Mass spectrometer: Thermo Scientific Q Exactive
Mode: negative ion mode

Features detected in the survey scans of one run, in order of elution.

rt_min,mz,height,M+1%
9.57,219.077,8.5e4,-
9.57,199.134,6.3e4,-
9.57,128.081,5.5e4,-
9.57,210.038,4.9e4,-
9.59,85.029,1.6e5,-
9.59,138.987,1.2e5,-
9.59,289.080,7.7e4,-
9.59,115.921,7.0e4,-
9.59,282.252,6.7e4,-
9.59,273.100,6.1e4,-
9.62,112.052,3.1e5,-
9.62,246.028,1.6e5,-
9.62,204.055,1.6e5,-
9.62,317.102,1.5e5,-
9.62,268.122,1.4e5,-
9.62,323.157,1.1e5,-
9.62,120.016,9.6e4,-
9.62,365.167,7.1e4,-
9.62,232.020,4.8e4,-
9.62,248.057,4.7e4,-
9.62,138.056,4.6e4,-
9.64,92.034,3.3e5,-
9.64,188.046,2.5e5,-
9.64,246.066,2.4e5,-
9.64,276.044,1.5e5,-
9.64,359.150,1.4e5,-
9.64,134.866,1.3e5,-
9.64,136.863,9.9e4,-
9.64,299.138,8.6e4,-
9.64,89.926,8.1e4,-
9.64,121.014,7.3e4,-
9.64,450.192,6.5e4,-
9.64,248.024,6.4e4,-
9.64,297.153,5.8e4,-
9.64,307.047,5.6e4,-
9.66,131.042,4.5e5,-
9.66,252.083,2.2e5,-
9.66,214.070,2.2e5,-
9.66,241.217,1.4e5,-
9.66,343.172,1.4e5,-
9.66,228.064,1.3e5,-
9.66,294.094,1.2e5,-
9.66,448.196,1.1e5,-
9.66,317.140,1.0e5,-
9.66,190.043,1.0e5,-
9.66,117.056,9.0e4,-
9.66,318.055,7.8e4,-
9.66,265.148,7.6e4,-
9.66,279.233,6.1e4,-
9.66,459.126,5.9e4,-
9.66,389.128,5.5e4,-
9.66,310.042,5.5e4,-
9.66,399.142,4.8e4,-
9.66,227.075,4.6e4,-
9.66,358.047,4.5e4,-
9.66,97.029,4.1e4,-
9.69,272.099,3.5e5,15
9.69,127.897,7.8e4,-
9.69,120.020,7.6e4,-
9.69,147.946,7.4e4,-
9.69,342.016,5.8e4,-
9.69,239.060,5.5e4,-
9.69,95.976,5.2e4,-
9.69,103.004,4.5e4,-
9.69,160.935,4.2e4,-
9.71,354.102,7.8e4,-
9.71,114.936,6.3e4,-
9.71,271.228,4.4e4,-
9.71,192.088,3.9e4,-
9.73,128.072,1.2e5,-
9.73,250.112,4.5e4,-
9.76,253.217,1.6e5,-
9.76,141.071,1.2e5,-
9.76,136.863,7.9e4,-
9.76,328.069,7.6e4,-
9.76,99.047,7.4e4,-
9.76,146.046,6.6e4,-
9.76,370.079,4.2e4,-
9.76,158.989,4.1e4,-
9.76,141.056,4.0e4,-
9.76,352.030,4.0e4,-
9.78,73.029,3.5e5,-
9.78,130.070,2.6e5,-
9.78,135.971,1.4e5,-
9.78,150.002,1.0e5,-
9.78,131.071,9.6e4,-
9.78,99.009,6.8e4,-
9.78,215.129,6.3e4,-
9.78,98.949,4.7e4,-
9.78,246.898,4.4e4,-
9.78,173.118,4.0e4,-
9.78,159.023,3.9e4,-
9.78,157.070,3.8e4,-
9.80,270.942,9.5e4,-
9.80,215.010,4.3e4,-
9.80,312.038,3.9e4,-
9.83,140.963,1.7e5,-
9.83,158.939,5.9e4,-
9.85,133.050,1.5e5,-
9.87,301.120,9.5e4,-
9.87,248.973,7.2e4,-
9.90,137.024,8.7e4,-
9.90,270.039,6.8e4,-
9.90,203.030,5.8e4,-
9.90,176.983,5.5e4,-
9.90,216.901,4.9e4,-
9.90,207.999,4.1e4,-
9.92,147.986,2.0e5,-
9.92,236.971,1.9e5,-
9.92,148.102,1.8e5,-
9.92,319.077,1.6e5,13
9.92,206.002,1.3e5,-
9.92,143.021,1.1e5,-
9.92,306.033,1.0e5,-
9.92,294.001,7.2e4,-
9.92,219.007,5.1e4,-
9.92,136.863,5.1e4,-
9.92,91.031,4.3e4,-
9.92,244.032,4.3e4,-
9.95,324.006,1.5e5,-
9.95,188.036,1.3e5,-
9.95,94.005,9.4e4,-
9.97,149.041,6.2e4,-
9.97,326.001,5.6e4,-
9.99,112.052,2.8e5,-
9.99,149.043,1.3e5,-
9.99,290.056,1.0e5,-
10.02,144.030,2.9e5,-
10.02,233.021,2.4e5,-
10.02,148.101,2.1e5,-
10.02,143.991,1.1e5,-
10.02,100.040,1.1e5,-
10.02,346.026,4.4e4,-
10.04,141.070,1.7e5,-
10.04,126.020,1.2e5,-
10.04,235.974,8.1e4,-
10.04,222.012,7.6e4,-
10.04,232.026,6.4e4,-
10.04,264.022,5.9e4,-
10.04,217.105,4.7e4,-
10.04,322.968,4.1e4,-
10.04,204.913,4.1e4,-
10.06,115.004,1.3e5,-
10.06,220.996,9.8e4,-
10.06,236.992,5.4e4,-
10.06,240.964,4.8e4,-
10.09,234.976,4.4e5,-
10.09,140.964,1.7e5,-
10.09,179.035,4.7e4,-
10.09,157.035,4.0e4,-
10.11,105.989,3.8e5,-
10.11,202.026,3.1e5,-
10.11,147.987,1.8e5,-
10.11,123.989,1.0e5,-
10.11,299.006,9.0e4,-
10.11,256.996,9.0e4,-
10.11,156.943,4.4e4,-
10.14,283.029,8.9e4,-
10.16,128.045,7.0e4,-
10.16,222.915,5.3e4,-
10.16,280.957,5.0e4,-
10.18,132.982,3.7e5,-
10.18,199.098,2.9e5,-
10.18,380.164,9.1e4,-
10.18,223.025,6.6e4,-
10.18,153.092,6.3e4,-
10.18,122.993,4.1e4,-
10.18,320.142,4.0e4,-
10.18,112.104,3.9e4,-
10.21,90.971,4.3e5,-
10.21,221.951,3.4e5,-
10.21,254.171,2.7e5,-
10.21,297.157,2.4e5,-
10.21,201.113,1.6e5,-
10.21,159.015,1.3e5,-
10.21,132.030,1.3e5,-
10.21,129.019,1.1e5,-
10.21,176.093,9.9e4,-
10.21,361.156,9.4e4,-
10.21,142.996,8.4e4,-
10.21,144.975,7.8e4,-
10.21,156.121,7.8e4,-
10.21,197.082,6.6e4,-
10.21,315.910,4.9e4,-
10.23,237.091,3.8e5,-
10.23,105.019,1.7e5,-
10.23,116.035,1.6e5,-
10.23,134.061,1.2e5,-
10.23,182.057,1.0e5,-
10.23,94.030,8.8e4,-
10.23,261.944,8.8e4,-
10.23,108.029,8.3e4,-
10.23,96.960,5.9e4,-
10.23,218.043,5.5e4,-
10.23,112.937,5.5e4,-
10.23,182.009,5.4e4,-
10.23,110.025,4.9e4,-
10.23,152.072,4.3e4,-
10.23,200.969,4.3e4,-
10.23,278.065,4.3e4,-
